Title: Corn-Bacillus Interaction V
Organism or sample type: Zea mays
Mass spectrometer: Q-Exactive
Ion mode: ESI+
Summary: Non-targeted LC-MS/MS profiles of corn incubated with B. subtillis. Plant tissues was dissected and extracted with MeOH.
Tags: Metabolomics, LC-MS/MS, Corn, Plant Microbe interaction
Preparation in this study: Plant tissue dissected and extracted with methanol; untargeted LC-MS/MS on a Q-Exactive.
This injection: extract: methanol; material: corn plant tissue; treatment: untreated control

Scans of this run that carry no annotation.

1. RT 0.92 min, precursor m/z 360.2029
| mz | rel. int. |
| --- | --- |
| 84.081 | 58 |
| 109.910 | 53 |
| 203.057 | 104 |
| 206.931 | 73 |
| 220.084 | 184 |
| 224.944 | 68 |
| 260.112 | 779 |
| 338.811 | 76 |
| 360.202 | 999 |

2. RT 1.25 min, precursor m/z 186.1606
| mz | rel. int. |
| --- | --- |
| 84.960 | 551 |
| 88.022 | 619 |
| 90.948 | 375 |
| 105.935 | 404 |
| 113.965 | 176 |
| 119.976 | 212 |
| 123.946 | 511 |
| 128.951 | 436 |
| 135.946 | 199 |
| 146.961 | 285 |
| 153.957 | 177 |
| 163.941 | 749 |
| 164.983 | 999 |
| 181.951 | 539 |

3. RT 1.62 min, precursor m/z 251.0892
| mz | rel. int. |
| --- | --- |
| 84.961 | 353 |
| 104.107 | 675 |
| 176.940 | 95 |
| 190.935 | 98 |
| 191.072 | 89 |
| 200.922 | 376 |
| 204.937 | 99 |
| 210.954 | 358 |
| 218.933 | 361 |
| 228.918 | 505 |
| 228.964 | 125 |
| 232.928 | 492 |
| 246.928 | 132 |
| 251.089 | 999 |

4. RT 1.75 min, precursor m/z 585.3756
| mz | rel. int. |
| --- | --- |
| 84.081 | 410 |
| 123.118 | 242 |
| 145.051 | 66 |
| 166.161 | 144 |
| 184.170 | 960 |
| 185.176 | 141 |
| 202.107 | 681 |
| 227.142 | 71 |
| 228.126 | 50 |
| 284.185 | 616 |
| 285.189 | 185 |
| 302.200 | 69 |
| 385.276 | 62 |
| 585.374 | 999 |

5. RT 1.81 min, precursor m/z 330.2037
| mz | rel. int. |
| --- | --- |
| 75.068 | 47 |
| 83.061 | 79 |
| 124.087 | 904 |
| 165.114 | 999 |
| 207.125 | 739 |
| 230.143 | 171 |
| 308.901 | 71 |

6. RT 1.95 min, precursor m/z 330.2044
| mz | rel. int. |
| --- | --- |
| 124.087 | 682 |
| 125.072 | 73 |
| 148.088 | 80 |
| 165.114 | 661 |
| 166.100 | 184 |
| 166.118 | 43 |
| 207.124 | 999 |
| 208.130 | 203 |
| 308.903 | 64 |

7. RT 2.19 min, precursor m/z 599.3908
| mz | rel. int. |
| --- | --- |
| 81.071 | 41 |
| 84.081 | 137 |
| 102.091 | 999 |
| 103.096 | 36 |
| 123.118 | 113 |
| 128.108 | 28 |
| 159.066 | 63 |
| 184.172 | 40 |
| 202.109 | 47 |
| 216.123 | 242 |
| 298.206 | 99 |
| 302.200 | 39 |
| 385.277 | 131 |
| 599.391 | 519 |

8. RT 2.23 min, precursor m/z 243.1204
| mz | rel. int. |
| --- | --- |
| 105.035 | 42 |
| 123.118 | 54 |
| 125.097 | 44 |
| 162.009 | 74 |
| 197.012 | 391 |
| 197.118 | 60 |
| 202.110 | 57 |
| 215.025 | 173 |
| 220.910 | 98 |
| 220.995 | 76 |
| 243.120 | 999 |

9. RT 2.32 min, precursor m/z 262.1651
| mz | rel. int. |
| --- | --- |
| 84.961 | 176 |
| 90.977 | 426 |
| 91.123 | 30 |
| 105.034 | 63 |
| 143.849 | 31 |
| 194.118 | 141 |
| 220.066 | 40 |
| 221.126 | 999 |
| 222.132 | 131 |
| 239.974 | 44 |
| 240.914 | 180 |

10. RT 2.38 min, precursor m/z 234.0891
| mz | rel. int. |
| --- | --- |
| 84.960 | 794 |
| 88.022 | 240 |
| 152.949 | 129 |
| 155.072 | 149 |
| 166.983 | 203 |
| 173.083 | 194 |
| 177.056 | 396 |
| 179.109 | 448 |
| 193.932 | 123 |
| 210.950 | 999 |
| 217.110 | 649 |
| 218.116 | 240 |
| 228.965 | 512 |
| 234.092 | 236 |

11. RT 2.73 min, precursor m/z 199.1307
| mz | rel. int. |
| --- | --- |
| 88.968 | 176 |
| 100.076 | 194 |
| 106.992 | 179 |
| 107.950 | 120 |
| 125.003 | 320 |
| 125.961 | 143 |
| 128.951 | 999 |
| 131.974 | 164 |
| 135.945 | 316 |
| 146.961 | 713 |
| 153.956 | 254 |
| 158.003 | 176 |
| 158.961 | 368 |
| 199.130 | 341 |

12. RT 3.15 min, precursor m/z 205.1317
| mz | rel. int. |
| --- | --- |
| 107.061 | 16 |
| 113.965 | 68 |
| 115.965 | 22 |
| 116.054 | 67 |
| 119.087 | 31 |
| 131.975 | 18 |
| 139.983 | 24 |
| 141.978 | 158 |
| 147.080 | 97 |
| 148.088 | 16 |
| 165.116 | 25 |
| 166.050 | 999 |
| 178.120 | 106 |
| 205.134 | 235 |

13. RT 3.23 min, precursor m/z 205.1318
| mz | rel. int. |
| --- | --- |
| 107.061 | 20 |
| 113.965 | 47 |
| 115.965 | 15 |
| 116.054 | 50 |
| 119.086 | 19 |
| 131.976 | 17 |
| 139.984 | 16 |
| 141.978 | 111 |
| 147.081 | 113 |
| 148.088 | 24 |
| 165.114 | 19 |
| 166.050 | 999 |
| 178.123 | 86 |
| 205.135 | 114 |

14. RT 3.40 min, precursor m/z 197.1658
| mz | rel. int. |
| --- | --- |
| 84.961 | 100 |
| 100.076 | 465 |
| 106.992 | 170 |
| 115.965 | 131 |
| 123.046 | 128 |
| 125.004 | 312 |
| 140.071 | 999 |
| 141.076 | 100 |
| 150.057 | 117 |
| 151.060 | 100 |
| 158.003 | 192 |
| 170.156 | 198 |
| 176.016 | 110 |
| 179.056 | 125 |

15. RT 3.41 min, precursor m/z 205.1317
| mz | rel. int. |
| --- | --- |
| 113.965 | 61 |
| 115.965 | 20 |
| 116.054 | 54 |
| 131.976 | 26 |
| 141.027 | 16 |
| 141.978 | 99 |
| 147.080 | 126 |
| 148.089 | 28 |
| 150.033 | 29 |
| 165.115 | 25 |
| 166.050 | 999 |
| 178.123 | 63 |
| 194.923 | 15 |
| 205.134 | 87 |

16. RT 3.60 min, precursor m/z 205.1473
| mz | rel. int. |
| --- | --- |
| 87.044 | 999 |
| 88.047 | 61 |
| 107.062 | 12 |
| 113.965 | 48 |
| 115.965 | 30 |
| 116.054 | 36 |
| 131.976 | 33 |
| 141.980 | 44 |
| 147.081 | 90 |
| 148.089 | 14 |
| 163.942 | 12 |
| 165.115 | 28 |
| 166.050 | 578 |
| 178.123 | 17 |

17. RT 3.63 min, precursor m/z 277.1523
| mz | rel. int. |
| --- | --- |
| 80.948 | 110 |
| 81.071 | 17 |
| 90.977 | 18 |
| 99.082 | 44 |
| 113.061 | 31 |
| 141.091 | 117 |
| 149.025 | 30 |
| 175.086 | 28 |
| 201.115 | 41 |
| 213.926 | 34 |
| 230.959 | 15 |
| 250.141 | 781 |
| 251.145 | 127 |
| 277.152 | 999 |

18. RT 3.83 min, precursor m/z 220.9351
| mz | rel. int. |
| --- | --- |
| 84.960 | 31 |
| 90.977 | 999 |
| 91.055 | 115 |
| 111.969 | 33 |
| 119.049 | 386 |
| 135.046 | 89 |
| 145.066 | 34 |
| 157.975 | 30 |
| 158.014 | 33 |
| 163.039 | 310 |
| 163.078 | 110 |
| 178.123 | 425 |
| 181.125 | 68 |
| 199.999 | 35 |

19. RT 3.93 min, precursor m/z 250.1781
| mz | rel. int. |
| --- | --- |
| 80.948 | 281 |
| 84.961 | 39 |
| 104.108 | 138 |
| 136.063 | 47 |
| 250.177 | 999 |

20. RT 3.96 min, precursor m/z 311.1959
| mz | rel. int. |
| --- | --- |
| 84.961 | 132 |
| 150.093 | 157 |
| 167.118 | 999 |
| 185.131 | 396 |
| 189.116 | 129 |
| 192.913 | 182 |
| 210.924 | 118 |
| 220.909 | 139 |
| 227.142 | 289 |
| 248.900 | 416 |
| 251.175 | 207 |
| 266.910 | 365 |
| 288.932 | 119 |
| 311.196 | 219 |

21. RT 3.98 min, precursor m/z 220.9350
| mz | rel. int. |
| --- | --- |
| 84.961 | 40 |
| 90.977 | 999 |
| 91.055 | 49 |
| 107.087 | 29 |
| 111.969 | 30 |
| 118.043 | 30 |
| 119.049 | 427 |
| 135.044 | 151 |
| 157.975 | 33 |
| 163.039 | 324 |
| 163.078 | 94 |
| 176.981 | 27 |
| 178.123 | 490 |
| 199.999 | 39 |

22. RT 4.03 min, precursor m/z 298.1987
| mz | rel. int. |
| --- | --- |
| 81.019 | 999 |
| 94.026 | 367 |
| 108.043 | 101 |
| 122.059 | 62 |
| 133.065 | 341 |
| 134.068 | 113 |
| 136.075 | 117 |
| 150.089 | 123 |
| 164.107 | 159 |
| 178.121 | 140 |
| 192.136 | 142 |
| 221.175 | 338 |
| 222.181 | 64 |
| 236.162 | 125 |

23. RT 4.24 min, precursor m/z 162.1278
| mz | rel. int. |
| --- | --- |
| 80.945 | 184 |
| 84.960 | 262 |
| 98.956 | 37 |
| 100.024 | 330 |
| 102.971 | 119 |
| 105.035 | 111 |
| 115.971 | 34 |
| 116.966 | 447 |
| 118.035 | 146 |
| 138.987 | 77 |
| 139.982 | 999 |
| 140.030 | 310 |
| 140.983 | 42 |
| 162.130 | 327 |

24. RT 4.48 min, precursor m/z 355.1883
| mz | rel. int. |
| --- | --- |
| 80.949 | 63 |
| 90.977 | 999 |
| 124.088 | 61 |
| 148.840 | 29 |
| 220.935 | 791 |
| 288.921 | 346 |
| 308.905 | 136 |
| 355.188 | 730 |

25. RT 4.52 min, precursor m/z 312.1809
| mz | rel. int. |
| --- | --- |
| 84.961 | 100 |
| 140.036 | 83 |
| 148.089 | 65 |
| 164.037 | 305 |
| 182.045 | 999 |
| 183.051 | 93 |
| 189.116 | 65 |
| 192.914 | 101 |
| 200.058 | 87 |
| 209.117 | 284 |
| 210.124 | 77 |
| 237.112 | 211 |
| 248.905 | 205 |
| 266.911 | 132 |

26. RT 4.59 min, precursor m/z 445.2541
| mz | rel. int. |
| --- | --- |
| 83.050 | 94 |
| 105.071 | 351 |
| 133.066 | 299 |
| 161.134 | 91 |
| 164.145 | 100 |
| 188.144 | 999 |
| 189.131 | 77 |
| 189.148 | 104 |
| 206.154 | 930 |
| 224.167 | 76 |
| 248.167 | 98 |
| 266.178 | 106 |
| 368.213 | 313 |
| 369.219 | 94 |

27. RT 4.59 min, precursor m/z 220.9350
| mz | rel. int. |
| --- | --- |
| 90.977 | 999 |
| 91.055 | 114 |
| 111.970 | 28 |
| 118.043 | 20 |
| 119.049 | 382 |
| 119.087 | 23 |
| 130.020 | 24 |
| 135.045 | 97 |
| 145.066 | 28 |
| 157.975 | 22 |
| 163.039 | 311 |
| 163.078 | 93 |
| 178.123 | 341 |
| 180.068 | 24 |

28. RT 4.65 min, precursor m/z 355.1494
| mz | rel. int. |
| --- | --- |
| 77.966 | 41 |
| 77.969 | 249 |
| 81.071 | 42 |
| 90.977 | 999 |
| 123.118 | 71 |
| 124.088 | 81 |
| 202.110 | 72 |
| 220.935 | 698 |
| 281.078 | 42 |
| 288.921 | 273 |
| 293.072 | 49 |
| 308.904 | 164 |
| 315.162 | 229 |
| 323.164 | 172 |

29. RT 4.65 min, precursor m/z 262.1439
| mz | rel. int. |
| --- | --- |
| 81.071 | 32 |
| 90.977 | 769 |
| 104.868 | 25 |
| 105.123 | 25 |
| 109.102 | 40 |
| 116.054 | 35 |
| 135.117 | 27 |
| 160.880 | 29 |
| 200.929 | 28 |
| 245.228 | 31 |
| 247.123 | 29 |
| 262.143 | 999 |

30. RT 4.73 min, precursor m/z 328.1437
| mz | rel. int. |
| --- | --- |
| 90.977 | 565 |
| 98.984 | 999 |
| 124.089 | 219 |
| 156.067 | 219 |
| 165.007 | 743 |
| 165.116 | 207 |
| 174.991 | 557 |
| 183.020 | 171 |
| 193.005 | 495 |
| 207.124 | 367 |
| 212.132 | 313 |
| 220.938 | 248 |
| 254.143 | 270 |
| 305.131 | 184 |

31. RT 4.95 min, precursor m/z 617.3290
| mz | rel. int. |
| --- | --- |
| 83.050 | 231 |
| 120.117 | 73 |
| 143.088 | 67 |
| 146.845 | 63 |
| 154.125 | 63 |
| 157.103 | 289 |
| 158.110 | 89 |
| 240.175 | 999 |
| 241.181 | 248 |
| 258.188 | 102 |
| 334.302 | 72 |
| 395.983 | 72 |
| 512.698 | 84 |

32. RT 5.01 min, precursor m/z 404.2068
| mz | rel. int. |
| --- | --- |
| 125.097 | 36 |
| 133.101 | 38 |
| 149.062 | 205 |
| 182.148 | 32 |
| 210.143 | 43 |
| 295.839 | 37 |
| 317.146 | 70 |
| 335.153 | 999 |
| 336.162 | 150 |
| 344.926 | 41 |
| 353.163 | 241 |
| 354.174 | 47 |
| 359.859 | 37 |
| 363.153 | 71 |

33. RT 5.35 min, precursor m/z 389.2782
| mz | rel. int. |
| --- | --- |
| 95.086 | 29 |
| 149.023 | 999 |
| 155.109 | 62 |
| 167.036 | 115 |
| 184.889 | 166 |
| 199.097 | 37 |
| 201.115 | 56 |
| 223.067 | 59 |
| 225.043 | 91 |
| 252.880 | 69 |
| 256.267 | 68 |
| 276.124 | 47 |
| 277.157 | 65 |
| 299.065 | 68 |

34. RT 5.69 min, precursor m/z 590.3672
| mz | rel. int. |
| --- | --- |
| 189.130 | 77 |
| 216.138 | 98 |
| 217.123 | 152 |
| 234.149 | 122 |
| 235.132 | 254 |
| 262.143 | 103 |
| 263.131 | 113 |
| 280.154 | 131 |
| 281.137 | 447 |
| 419.214 | 63 |
| 470.334 | 71 |
| 530.343 | 202 |
| 531.336 | 124 |
| 590.366 | 999 |

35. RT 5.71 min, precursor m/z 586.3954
| mz | rel. int. |
| --- | --- |
| 189.128 | 72 |
| 217.123 | 174 |
| 234.149 | 59 |
| 235.133 | 529 |
| 236.136 | 91 |
| 263.127 | 359 |
| 264.131 | 65 |
| 280.154 | 110 |
| 281.137 | 999 |
| 282.141 | 167 |
| 337.200 | 224 |
| 421.256 | 189 |
| 422.259 | 98 |
| 586.391 | 78 |

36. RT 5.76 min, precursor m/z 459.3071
| mz | rel. int. |
| --- | --- |
| 107.086 | 28 |
| 109.102 | 28 |
| 119.085 | 502 |
| 120.090 | 29 |
| 135.082 | 85 |
| 263.050 | 36 |
| 291.078 | 791 |
| 292.087 | 172 |
| 347.141 | 606 |
| 348.143 | 176 |
| 403.203 | 967 |
| 404.209 | 304 |
| 405.214 | 26 |
| 459.309 | 999 |

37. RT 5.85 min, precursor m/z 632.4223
| mz | rel. int. |
| --- | --- |
| 93.070 | 24 |
| 107.085 | 55 |
| 121.101 | 22 |
| 149.096 | 21 |
| 165.091 | 45 |
| 193.086 | 133 |
| 211.097 | 999 |
| 212.100 | 122 |
| 248.128 | 65 |
| 253.107 | 24 |
| 266.139 | 67 |
| 271.117 | 78 |
| 293.172 | 73 |
| 632.413 | 162 |

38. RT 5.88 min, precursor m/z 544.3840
| mz | rel. int. |
| --- | --- |
| 91.054 | 38 |
| 93.070 | 53 |
| 121.065 | 70 |
| 137.060 | 277 |
| 139.077 | 39 |
| 165.055 | 233 |
| 167.070 | 42 |
| 183.065 | 999 |
| 184.069 | 102 |
| 185.081 | 132 |
| 201.076 | 54 |
| 225.076 | 67 |
| 243.086 | 130 |
| 293.172 | 52 |

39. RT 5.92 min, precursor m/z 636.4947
| mz | rel. int. |
| --- | --- |
| 85.029 | 49 |
| 205.170 | 155 |
| 219.149 | 58 |
| 244.169 | 82 |
| 251.139 | 137 |
| 262.180 | 184 |
| 271.180 | 78 |
| 289.191 | 515 |
| 290.194 | 83 |
| 317.186 | 551 |
| 318.189 | 119 |
| 335.196 | 999 |
| 336.200 | 217 |
| 577.457 | 51 |

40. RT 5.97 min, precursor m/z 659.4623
| mz | rel. int. |
| --- | --- |
| 221.081 | 100 |
| 223.144 | 239 |
| 249.076 | 116 |
| 267.086 | 160 |
| 269.149 | 325 |
| 353.207 | 174 |
| 381.275 | 114 |
| 443.324 | 103 |
| 465.333 | 140 |
| 487.315 | 103 |
| 577.458 | 107 |
| 599.440 | 494 |
| 600.443 | 191 |
| 659.462 | 999 |

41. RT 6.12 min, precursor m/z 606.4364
| mz | rel. int. |
| --- | --- |
| 189.127 | 230 |
| 190.126 | 166 |
| 217.122 | 471 |
| 235.133 | 270 |
| 258.149 | 773 |
| 259.152 | 131 |
| 276.159 | 999 |
| 277.162 | 167 |
| 322.165 | 434 |
| 336.180 | 328 |
| 364.176 | 193 |
| 434.290 | 608 |
| 435.292 | 183 |
| 606.436 | 532 |

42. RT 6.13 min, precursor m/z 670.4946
| mz | rel. int. |
| --- | --- |
| 164.071 | 134 |
| 182.081 | 253 |
| 208.133 | 542 |
| 210.076 | 302 |
| 250.144 | 999 |
| 251.147 | 285 |
| 284.149 | 192 |
| 294.133 | 403 |
| 312.143 | 172 |
| 326.159 | 156 |
| 350.197 | 147 |
| 396.274 | 160 |
| 456.295 | 149 |
| 610.467 | 252 |

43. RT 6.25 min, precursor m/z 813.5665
| mz | rel. int. |
| --- | --- |
| 102.067 | 68 |
| 117.091 | 83 |
| 124.082 | 68 |
| 184.074 | 55 |
| 447.218 | 107 |
| 448.231 | 49 |
| 461.233 | 229 |
| 462.237 | 175 |
| 507.277 | 65 |
| 533.257 | 51 |
| 534.262 | 363 |
| 535.270 | 999 |
| 536.272 | 338 |
| 813.565 | 500 |

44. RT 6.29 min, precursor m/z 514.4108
| mz | rel. int. |
| --- | --- |
| 79.055 | 26 |
| 81.071 | 41 |
| 109.065 | 373 |
| 110.069 | 24 |
| 137.061 | 42 |
| 153.055 | 86 |
| 155.072 | 42 |
| 181.050 | 999 |
| 182.053 | 111 |
| 199.060 | 248 |
| 255.122 | 174 |
| 271.195 | 42 |
| 447.356 | 40 |
| 514.418 | 123 |

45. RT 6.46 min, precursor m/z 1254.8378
| mz | rel. int. |
| --- | --- |
| 126.860 | 21 |
| 163.041 | 99 |
| 163.113 | 66 |
| 203.107 | 182 |
| 219.101 | 207 |
| 219.175 | 284 |
| 220.180 | 23 |
| 259.145 | 47 |
| 259.169 | 999 |
| 260.172 | 155 |
| 323.164 | 86 |
| 423.357 | 19 |
| 500.065 | 23 |
| 691.164 | 21 |

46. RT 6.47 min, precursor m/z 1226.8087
| mz | rel. int. |
| --- | --- |
| 161.096 | 15 |
| 163.039 | 10 |
| 163.112 | 26 |
| 188.083 | 23 |
| 203.107 | 154 |
| 204.110 | 19 |
| 217.159 | 24 |
| 219.102 | 21 |
| 219.175 | 92 |
| 220.178 | 12 |
| 259.144 | 49 |
| 259.169 | 999 |
| 260.172 | 163 |
| 447.347 | 11 |

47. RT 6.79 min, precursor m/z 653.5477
| mz | rel. int. |
| --- | --- |
| 107.049 | 84 |
| 150.091 | 60 |
| 163.112 | 155 |
| 165.128 | 90 |
| 168.102 | 60 |
| 190.123 | 259 |
| 192.138 | 450 |
| 193.142 | 63 |
| 218.118 | 107 |
| 236.128 | 163 |
| 264.123 | 999 |
| 265.126 | 175 |
| 282.133 | 841 |
| 283.137 | 143 |

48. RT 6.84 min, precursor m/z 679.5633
| mz | rel. int. |
| --- | --- |
| 102.069 | 57 |
| 107.050 | 60 |
| 163.112 | 101 |
| 165.129 | 49 |
| 190.123 | 188 |
| 192.139 | 366 |
| 218.118 | 82 |
| 236.129 | 171 |
| 264.123 | 999 |
| 265.126 | 187 |
| 282.133 | 879 |
| 283.136 | 109 |
| 495.276 | 64 |
| 551.512 | 71 |

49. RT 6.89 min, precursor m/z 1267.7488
| mz | rel. int. |
| --- | --- |
| 97.994 | 31 |
| 194.020 | 36 |
| 203.144 | 39 |
| 215.934 | 34 |
| 219.174 | 999 |
| 220.180 | 119 |
| 238.078 | 38 |
| 654.448 | 44 |
| 921.594 | 57 |
| 1199.772 | 617 |
| 1200.780 | 453 |
| 1201.808 | 153 |

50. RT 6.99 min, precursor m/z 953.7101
| mz | rel. int. |
| --- | --- |
| 296.163 | 182 |
| 314.174 | 244 |
| 324.158 | 142 |
| 332.185 | 122 |
| 342.170 | 242 |
| 360.180 | 153 |
| 370.165 | 204 |
| 371.176 | 74 |
| 378.198 | 77 |
| 388.176 | 309 |
| 389.180 | 89 |
| 406.186 | 999 |
| 407.189 | 230 |
| 462.249 | 122 |
